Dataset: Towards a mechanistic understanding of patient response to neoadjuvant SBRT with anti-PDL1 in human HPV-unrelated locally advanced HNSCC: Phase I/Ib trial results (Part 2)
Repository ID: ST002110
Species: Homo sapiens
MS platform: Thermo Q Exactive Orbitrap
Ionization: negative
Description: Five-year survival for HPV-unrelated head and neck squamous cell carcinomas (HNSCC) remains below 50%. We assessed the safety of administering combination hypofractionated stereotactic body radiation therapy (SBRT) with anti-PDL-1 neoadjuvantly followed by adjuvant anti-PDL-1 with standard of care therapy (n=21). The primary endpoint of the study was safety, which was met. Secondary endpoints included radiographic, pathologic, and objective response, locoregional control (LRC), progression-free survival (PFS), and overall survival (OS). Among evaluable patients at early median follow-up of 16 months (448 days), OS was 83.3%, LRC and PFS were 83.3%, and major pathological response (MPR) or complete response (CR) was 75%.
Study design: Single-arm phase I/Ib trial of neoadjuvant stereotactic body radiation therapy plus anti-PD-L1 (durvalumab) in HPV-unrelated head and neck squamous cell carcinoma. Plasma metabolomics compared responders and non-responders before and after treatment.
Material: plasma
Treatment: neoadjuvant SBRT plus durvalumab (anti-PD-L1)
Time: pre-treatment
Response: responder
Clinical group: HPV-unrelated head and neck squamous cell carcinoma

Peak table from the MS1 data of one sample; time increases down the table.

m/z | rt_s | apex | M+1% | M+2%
84.020 | 109 | 1.1e4 | - | -
347.046 | 109 | 1.1e4 | - | -
341.197 | 109 | 1.1e4 | - | -
191.071 | 109 | 1.1e4 | - | -
568.362 | 110 | 1.8e5 | - | -
222.938 | 110 | 9.1e4 | - | -
578.346 | 110 | 7.5e4 | 31 | -
443.141 | 110 | 5.9e4 | 36 | -
590.346 | 110 | 4.6e4 | 43 | -
165.091 | 110 | 4.5e4 | - | -
359.066 | 110 | 4.5e4 | - | -
399.919 | 110 | 3.0e4 | - | -
401.916 | 110 | 2.3e4 | - | -
611.380 | 110 | 2.3e4 | - | -
160.910 | 110 | 2.1e4 | - | -
305.032 | 110 | 2.0e4 | - | -
604.362 | 110 | 1.9e4 | - | -
155.864 | 110 | 1.8e4 | - | -
278.051 | 110 | 1.7e4 | - | -
125.060 | 110 | 1.6e4 | - | -
256.236 | 110 | 1.5e4 | - | -
94.924 | 110 | 1.4e4 | - | -
141.127 | 110 | 1.3e4 | - | -
132.867 | 110 | 1.2e4 | - | -
203.093 | 110 | 9.9e3 | - | -
249.153 | 110 | 2.5e4 | - | -
167.107 | 110 | 1.7e4 | - | -
307.065 | 110 | 1.5e4 | - | -
425.201 | 110 | 1.5e4 | - | -
310.838 | 110 | 5.5e4 | - | -
195.102 | 110 | 2.5e4 | - | -
267.124 | 110 | 1.9e4 | - | -
287.186 | 110 | 1.4e4 | - | -
116.078 | 110 | 1.3e4 | - | -
197.154 | 110 | 9.8e3 | - | -
187.133 | 111 | 1.3e5 | - | -
304.213 | 111 | 7.5e4 | - | -
331.184 | 111 | 5.0e4 | - | -
608.318 | 111 | 3.0e4 | 35 | -
570.368 | 111 | 1.2e4 | - | -
